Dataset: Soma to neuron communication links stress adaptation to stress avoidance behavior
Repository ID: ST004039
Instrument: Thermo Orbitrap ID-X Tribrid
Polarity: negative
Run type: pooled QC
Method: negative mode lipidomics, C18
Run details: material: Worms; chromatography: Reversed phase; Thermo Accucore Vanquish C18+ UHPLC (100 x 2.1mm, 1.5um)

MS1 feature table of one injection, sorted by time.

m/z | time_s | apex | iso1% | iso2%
257.819 | 37 | 3.3e5 | - | -
433.117 | 39 | 3.9e5 | 24 | 26
473.283 | 39 | 3.8e5 | 33 | -
282.084 | 39 | 1.6e5 | - | -
460.136 | 39 | 1.5e5 | - | -
293.180 | 39 | 1.0e5 | - | -
332.059 | 39 | 7.4e4 | - | -
349.106 | 39 | 5.9e4 | - | -
254.078 | 39 | 5.8e4 | - | -
343.249 | 39 | 4.4e4 | - | -
353.013 | 41 | 4.0e5 | - | -
274.039 | 41 | 3.9e5 | - | -
382.129 | 41 | 2.0e5 | - | -
341.099 | 41 | 1.5e5 | - | -
293.080 | 41 | 1.4e5 | - | -
317.139 | 41 | 1.3e5 | - | -
427.032 | 41 | 1.3e5 | - | -
275.069 | 41 | 1.1e5 | - | -
333.111 | 41 | 9.1e4 | - | -
263.069 | 41 | 8.6e4 | - | -
307.095 | 41 | 7.8e4 | - | -
353.137 | 41 | 7.5e4 | - | -
351.121 | 41 | 7.4e4 | - | -
477.151 | 41 | 6.7e4 | - | -
365.137 | 41 | 6.5e4 | - | -
269.043 | 41 | 6.3e4 | - | -
295.095 | 41 | 5.9e4 | - | -
277.085 | 41 | 5.2e4 | - | -
315.100 | 41 | 5.1e4 | - | -
337.106 | 41 | 4.8e4 | - | -
367.116 | 41 | 4.8e4 | - | -
267.087 | 41 | 4.4e4 | - | -
331.095 | 41 | 4.3e4 | - | -
365.101 | 41 | 4.3e4 | - | -
449.173 | 42 | 4.0e5 | - | -
355.110 | 42 | 3.3e5 | 19 | 37
451.170 | 42 | 1.4e5 | - | -
298.943 | 42 | 1.1e5 | - | -
297.111 | 42 | 7.5e4 | - | -
300.182 | 42 | 7.0e4 | - | -
409.163 | 42 | 6.2e4 | - | -
251.092 | 42 | 6.0e4 | - | -
323.090 | 42 | 5.0e4 | - | -
349.142 | 42 | 4.4e4 | - | -
255.135 | 44 | 1.5e5 | - | -
356.103 | 44 | 1.3e5 | - | -
535.312 | 44 | 6.0e4 | - | -
323.150 | 44 | 5.9e4 | - | -
309.134 | 44 | 5.1e4 | - | -
379.153 | 44 | 4.9e4 | - | -
401.129 | 44 | 4.6e4 | - | -
451.210 | 44 | 4.6e4 | - | -
296.082 | 45 | 2.1e5 | - | -
357.155 | 45 | 1.9e5 | - | -
300.192 | 45 | 1.6e5 | - | -
256.155 | 45 | 1.4e5 | - | -
295.118 | 45 | 1.2e5 | - | -
285.182 | 45 | 9.2e4 | - | -
311.113 | 45 | 7.0e4 | - | -
265.108 | 45 | 5.9e4 | - | -
411.202 | 45 | 5.4e4 | - | -
491.286 | 45 | 5.4e4 | - | -
291.077 | 45 | 5.1e4 | - | -
302.133 | 45 | 4.7e4 | - | -
297.134 | 47 | 2.9e5 | - | -
485.192 | 47 | 2.8e5 | 23 | -
346.195 | 47 | 2.6e5 | - | -
414.213 | 47 | 2.2e5 | - | -
307.011 | 47 | 1.3e5 | - | -
282.171 | 47 | 1.1e5 | - | -
261.113 | 47 | 1.1e5 | - | -
275.129 | 47 | 6.7e4 | - | -
293.103 | 47 | 5.6e4 | - | -
261.134 | 48 | 1.1e5 | - | -
314.233 | 48 | 9.2e4 | - | -
425.204 | 48 | 6.8e4 | - | -
443.146 | 48 | 6.5e4 | - | -
316.213 | 48 | 5.5e4 | - | -
270.171 | 48 | 4.8e4 | - | -
271.191 | 50 | 3.6e5 | - | -
263.129 | 50 | 3.3e5 | 16 | -
253.144 | 50 | 3.0e5 | - | -
331.212 | 50 | 2.9e5 | 22 | -
256.192 | 50 | 2.6e5 | - | -
274.039 | 50 | 2.4e5 | - | -
255.160 | 50 | 1.9e5 | - | -
341.160 | 50 | 1.3e5 | - | -
397.140 | 50 | 9.3e4 | - | -
377.255 | 50 | 8.4e4 | - | -
687.407 | 50 | 6.9e4 | - | -
639.445 | 50 | 6.6e4 | - | -
274.202 | 50 | 5.9e4 | - | -
340.212 | 50 | 5.9e4 | - | -
274.181 | 51 | 3.6e5 | 20 | -
279.124 | 51 | 3.5e5 | - | -
424.176 | 51 | 1.8e5 | 33 | -
397.157 | 51 | 1.6e5 | - | -
288.197 | 51 | 1.6e5 | - | -
271.155 | 51 | 1.5e5 | - | -
251.129 | 51 | 1.5e5 | - | -
302.985 | 51 | 1.4e5 | - | -
257.176 | 51 | 1.4e5 | - | -
317.139 | 51 | 1.3e5 | - | -
339.145 | 51 | 1.1e5 | - | -
608.366 | 51 | 1.0e5 | - | -
259.087 | 51 | 7.6e4 | - | -
293.139 | 51 | 6.3e4 | - | -
340.187 | 51 | 6.1e4 | - | -
284.974 | 51 | 5.8e4 | - | -
399.153 | 51 | 5.3e4 | - | -
283.155 | 53 | 2.1e5 | - | -
281.139 | 53 | 1.8e5 | - | -
269.139 | 53 | 1.6e5 | 23 | -
325.165 | 53 | 1.6e5 | - | -
327.181 | 53 | 1.4e5 | - | -
265.144 | 53 | 1.2e5 | - | -
279.160 | 53 | 8.1e4 | - | -
276.197 | 53 | 7.3e4 | - | -
353.197 | 53 | 5.9e4 | - | -
283.028 | 53 | 5.8e4 | - | -
375.239 | 53 | 5.7e4 | - | -
397.223 | 53 | 5.3e4 | - | -
687.445 | 53 | 4.4e4 | - | -
267.160 | 55 | 1.3e5 | - | -
385.259 | 55 | 1.2e5 | - | -
285.029 | 55 | 9.7e4 | - | -
506.252 | 55 | 7.9e4 | - | -
317.000 | 55 | 7.8e4 | - | -
365.197 | 55 | 7.1e4 | - | -
349.054 | 55 | 6.6e4 | - | -
301.005 | 55 | 5.9e4 | - | -
261.171 | 55 | 5.7e4 | - | -
471.154 | 55 | 5.2e4 | - | -
311.081 | 56 | 2.6e5 | - | -
826.543 | 56 | 2.2e5 | 37 | -
347.057 | 56 | 1.7e5 | - | -
349.202 | 56 | 1.1e5 | - | -
250.156 | 56 | 9.7e4 | - | -
383.207 | 56 | 7.6e4 | - | -
337.165 | 56 | 4.8e4 | - | -
323.186 | 58 | 1.1e5 | - | -
457.139 | 58 | 9.7e4 | - | -
359.244 | 58 | 9.2e4 | - | -
371.102 | 58 | 8.4e4 | - | -
425.073 | 58 | 7.1e4 | - | -
362.172 | 58 | 6.2e4 | - | -
347.186 | 58 | 6.0e4 | - | -
375.042 | 59 | 4.1e5 | 16 | -
465.234 | 59 | 3.2e5 | - | -
439.999 | 59 | 8.0e4 | - | -
357.013 | 59 | 6.6e4 | - | -
283.166 | 59 | 6.1e4 | - | -
282.207 | 59 | 6.0e4 | - | -
440.996 | 59 | 5.7e4 | - | -
412.980 | 59 | 5.6e4 | - | -
273.171 | 61 | 1.4e5 | - | -
313.097 | 61 | 1.4e5 | - | -
281.176 | 61 | 9.2e4 | - | -
387.275 | 61 | 5.8e4 | - | -
454.051 | 61 | 5.5e4 | - | -
297.047 | 62 | 1.6e5 | - | -
436.247 | 64 | 2.8e5 | - | -
263.065 | 64 | 2.6e5 | - | -
534.227 | 64 | 1.4e5 | - | -
339.181 | 64 | 1.2e5 | - | -
498.262 | 64 | 1.1e5 | - | -
251.165 | 64 | 1.1e5 | - | -
543.223 | 64 | 1.1e5 | - | -
351.217 | 64 | 9.1e4 | - | -
403.270 | 64 | 8.4e4 | - | -
373.008 | 64 | 8.3e4 | - | -
469.317 | 64 | 7.0e4 | - | -
505.229 | 64 | 6.2e4 | - | -
441.213 | 64 | 5.9e4 | - | -
507.281 | 64 | 5.4e4 | - | -
297.106 | 65 | 3.2e5 | - | -
269.176 | 65 | 2.2e5 | - | -
508.268 | 65 | 2.1e5 | - | -
327.217 | 65 | 2.0e5 | - | -
357.228 | 65 | 1.5e5 | - | -
474.262 | 65 | 1.5e5 | - | -
374.076 | 65 | 1.5e5 | - | -
417.176 | 65 | 1.3e5 | - | -
441.322 | 65 | 1.2e5 | - | -
383.244 | 65 | 1.2e5 | - | -
436.182 | 65 | 1.2e5 | - | -
297.171 | 65 | 1.2e5 | - | -
313.202 | 65 | 1.2e5 | - | -
410.221 | 65 | 1.2e5 | - | -
339.074 | 65 | 9.9e4 | - | -
299.223 | 65 | 9.1e4 | - | -
417.286 | 65 | 9.0e4 | - | -
315.217 | 65 | 8.7e4 | - | -
447.187 | 65 | 8.7e4 | - | -
295.191 | 65 | 8.5e4 | - | -
431.265 | 65 | 8.2e4 | - | -
345.119 | 65 | 7.9e4 | - | -
369.191 | 65 | 7.9e4 | - | -
341.124 | 65 | 7.8e4 | - | -
463.255 | 65 | 7.8e4 | - | -
301.093 | 65 | 7.8e4 | - | -
529.266 | 65 | 7.5e4 | - | -
375.179 | 65 | 6.8e4 | - | -
561.291 | 65 | 6.8e4 | - | -
284.122 | 65 | 6.2e4 | - | -
561.254 | 65 | 5.2e4 | - | -
337.202 | 65 | 4.4e4 | - | -
422.231 | 67 | 4.0e5 | - | -
437.240 | 67 | 3.2e5 | - | -
294.069 | 67 | 3.1e5 | - | -
445.066 | 67 | 2.4e5 | - | -
435.223 | 67 | 2.3e5 | - | -
371.171 | 67 | 2.1e5 | - | -
450.262 | 67 | 1.9e5 | - | -
379.197 | 67 | 1.7e5 | - | -
410.231 | 67 | 1.6e5 | - | -
371.207 | 67 | 1.5e5 | - | -
445.208 | 67 | 1.4e5 | - | -
427.055 | 67 | 1.4e5 | - | -
475.290 | 67 | 1.3e5 | - | -
376.187 | 67 | 1.2e5 | - | -
355.249 | 67 | 1.0e5 | - | -
391.019 | 67 | 1.0e5 | - | -
369.228 | 67 | 1.0e5 | - | -
289.202 | 67 | 9.7e4 | - | -
391.234 | 67 | 9.7e4 | - | -
457.207 | 67 | 9.6e4 | - | -
401.254 | 67 | 9.4e4 | - | -
471.223 | 67 | 9.0e4 | - | -
413.254 | 67 | 9.0e4 | - | -
525.255 | 67 | 8.6e4 | - | -
371.244 | 67 | 8.6e4 | - | -
385.063 | 67 | 8.1e4 | - | -
415.270 | 67 | 8.1e4 | - | -
336.226 | 67 | 8.0e4 | - | -
397.259 | 67 | 7.9e4 | - | -
483.332 | 67 | 7.9e4 | - | -
411.275 | 67 | 7.8e4 | - | -
272.122 | 67 | 7.7e4 | - | -
305.124 | 67 | 7.3e4 | - | -
511.276 | 67 | 7.0e4 | - | -
346.158 | 67 | 6.3e4 | - | -
510.219 | 67 | 6.1e4 | - | -
388.205 | 67 | 5.1e4 | - | -
287.186 | 68 | 3.3e5 | 30 | -
299.113 | 68 | 2.6e5 | - | -
285.207 | 68 | 2.5e5 | - | -
473.283 | 68 | 2.4e5 | - | -
325.238 | 68 | 2.2e5 | - | -
328.166 | 68 | 2.0e5 | - | -
333.207 | 68 | 2.0e5 | - | -
285.171 | 68 | 1.8e5 | - | -
333.192 | 68 | 1.7e5 | - | -
341.233 | 68 | 1.5e5 | - | -
329.233 | 68 | 1.4e5 | - | -
361.223 | 68 | 1.3e5 | - | -
311.168 | 68 | 1.2e5 | - | -
373.150 | 68 | 1.2e5 | - | -
417.249 | 68 | 1.1e5 | - | -
250.153 | 68 | 1.1e5 | - | -
523.275 | 68 | 1.1e5 | - | -
355.212 | 68 | 9.4e4 | - | -
471.259 | 68 | 8.7e4 | - | -
353.233 | 68 | 8.7e4 | - | -
443.265 | 68 | 8.4e4 | - | -
455.264 | 68 | 8.2e4 | - | -
432.232 | 68 | 7.8e4 | - | -
349.186 | 68 | 7.7e4 | - | -
385.150 | 68 | 7.6e4 | - | -
335.171 | 68 | 7.6e4 | - | -
435.260 | 68 | 7.5e4 | - | -
563.307 | 68 | 7.4e4 | - | -
323.223 | 68 | 7.3e4 | - | -
353.160 | 68 | 6.5e4 | - | -
455.228 | 68 | 5.7e4 | - | -
537.255 | 68 | 5.6e4 | - | -
315.145 | 70 | 4.1e5 | - | -
416.022 | 70 | 4.1e5 | - | -
317.160 | 70 | 3.9e5 | 30 | -
289.129 | 70 | 3.5e5 | 15 | -
263.165 | 70 | 2.8e5 | - | -
391.197 | 70 | 2.4e5 | - | -
403.197 | 70 | 2.1e5 | - | -
419.192 | 70 | 1.8e5 | - | -
433.244 | 70 | 1.8e5 | - | -
301.202 | 70 | 1.7e5 | - | -
429.192 | 70 | 1.6e5 | - | -
361.150 | 70 | 1.6e5 | - | -
489.270 | 70 | 1.5e5 | - | -
510.989 | 70 | 1.5e5 | 51 | -
321.171 | 70 | 1.5e5 | - | -
341.197 | 70 | 1.5e5 | - | -
291.145 | 70 | 1.4e5 | - | -
469.229 | 70 | 1.4e5 | - | -
369.301 | 70 | 1.4e5 | - | -
303.181 | 70 | 1.4e5 | - | -
311.186 | 70 | 1.4e5 | - | -
505.265 | 70 | 1.3e5 | - | -
299.006 | 70 | 1.3e5 | - | -
265.181 | 70 | 1.2e5 | - | -
493.265 | 70 | 1.2e5 | - | -
329.197 | 70 | 1.2e5 | - | -
451.218 | 70 | 1.2e5 | - | -
311.150 | 70 | 1.2e5 | - | -
339.254 | 70 | 1.1e5 | - | -
397.223 | 70 | 1.1e5 | - | -
399.275 | 70 | 1.1e5 | - | -
447.260 | 70 | 1.1e5 | - | -
493.228 | 70 | 1.1e5 | - | -
457.281 | 70 | 1.0e5 | - | -
427.197 | 70 | 7.1e4 | - | -
387.275 | 70 | 6.6e4 | - | -
455.301 | 70 | 6.2e4 | - | -
374.190 | 70 | 6.1e4 | - | -
498.219 | 70 | 5.3e4 | - | -
489.213 | 71 | 4.0e5 | 34 | -
407.192 | 71 | 3.2e5 | 18 | -
535.233 | 71 | 3.0e5 | 47 | -
427.234 | 71 | 2.9e5 | - | -
389.181 | 71 | 2.8e5 | 25 | -
492.273 | 71 | 2.7e5 | - | -
459.223 | 71 | 2.5e5 | - | -
387.202 | 71 | 2.5e5 | - | -
395.192 | 71 | 2.4e5 | - | -
283.191 | 71 | 2.4e5 | - | -
375.202 | 71 | 2.2e5 | - | -
431.184 | 71 | 2.2e5 | - | -
299.186 | 71 | 1.9e5 | - | -
345.228 | 71 | 1.8e5 | - | -
489.234 | 71 | 1.7e5 | - | -
451.022 | 71 | 1.7e5 | - | -
660.315 | 71 | 1.7e5 | - | -
253.181 | 71 | 1.7e5 | - | -
317.197 | 71 | 1.7e5 | - | -
477.270 | 71 | 1.7e5 | - | -
309.207 | 71 | 1.7e5 | - | -
377.181 | 71 | 1.6e5 | - | -
476.192 | 71 | 1.6e5 | - | -
347.207 | 71 | 1.6e5 | - | -
463.218 | 71 | 1.6e5 | - | -
377.218 | 71 | 1.5e5 | - | -
413.218 | 71 | 1.5e5 | - | -
333.228 | 71 | 1.5e5 | - | -
421.226 | 71 | 1.5e5 | - | -
510.283 | 71 | 1.5e5 | - | -
325.202 | 71 | 1.4e5 | - | -
481.229 | 71 | 1.4e5 | - | -
490.257 | 71 | 1.3e5 | - | -
427.306 | 71 | 1.3e5 | - | -
447.083 | 71 | 1.2e5 | - | -
318.148 | 71 | 1.2e5 | - | -
503.286 | 71 | 1.2e5 | - | -
456.203 | 71 | 1.1e5 | - | -
391.161 | 71 | 1.1e5 | - | -
331.191 | 71 | 1.1e5 | - | -
521.260 | 71 | 1.1e5 | - | -
425.290 | 71 | 1.1e5 | - | -
399.239 | 71 | 1.1e5 | - | -
494.288 | 71 | 1.0e5 | - | -
325.184 | 71 | 1.0e5 | - | -
369.264 | 71 | 1.0e5 | - | -
393.213 | 71 | 1.0e5 | - | -
289.166 | 71 | 9.9e4 | - | -
555.266 | 71 | 9.9e4 | - | -
355.140 | 71 | 9.7e4 | - | -
385.295 | 71 | 9.7e4 | - | -
479.250 | 71 | 9.5e4 | - | -
451.255 | 71 | 9.3e4 | - | -
375.239 | 71 | 9.3e4 | - | -
395.243 | 71 | 9.3e4 | - | -
448.227 | 71 | 9.0e4 | - | -
566.998 | 71 | 8.9e4 | - | -
539.271 | 71 | 8.5e4 | - | -
341.269 | 71 | 8.3e4 | - | -
551.307 | 71 | 8.0e4 | - | -
492.978 | 71 | 8.0e4 | - | -
441.249 | 71 | 7.9e4 | - | -
531.318 | 71 | 7.6e4 | - | -
256.200 | 71 | 7.6e4 | - | -
300.153 | 71 | 7.6e4 | - | -
454.193 | 71 | 7.1e4 | - | -
453.322 | 71 | 6.9e4 | - | -
381.300 | 71 | 6.8e4 | - | -
487.218 | 71 | 6.8e4 | - | -
273.207 | 71 | 6.6e4 | - | -
358.195 | 71 | 6.2e4 | - | -
575.307 | 71 | 6.0e4 | - | -
583.297 | 71 | 5.8e4 | - | -
381.009 | 71 | 5.4e4 | - | -
333.155 | 73 | 4.1e5 | - | -
371.047 | 73 | 3.8e5 | - | -
293.087 | 73 | 3.2e5 | - | -
335.223 | 73 | 2.8e5 | - | -
321.155 | 73 | 1.8e5 | - | -
293.180 | 73 | 1.7e5 | - | -
317.977 | 73 | 1.6e5 | - | -
309.101 | 73 | 1.6e5 | - | -
421.208 | 73 | 1.4e5 | - | -
297.207 | 73 | 1.3e5 | - | -
389.218 | 73 | 1.3e5 | - | -
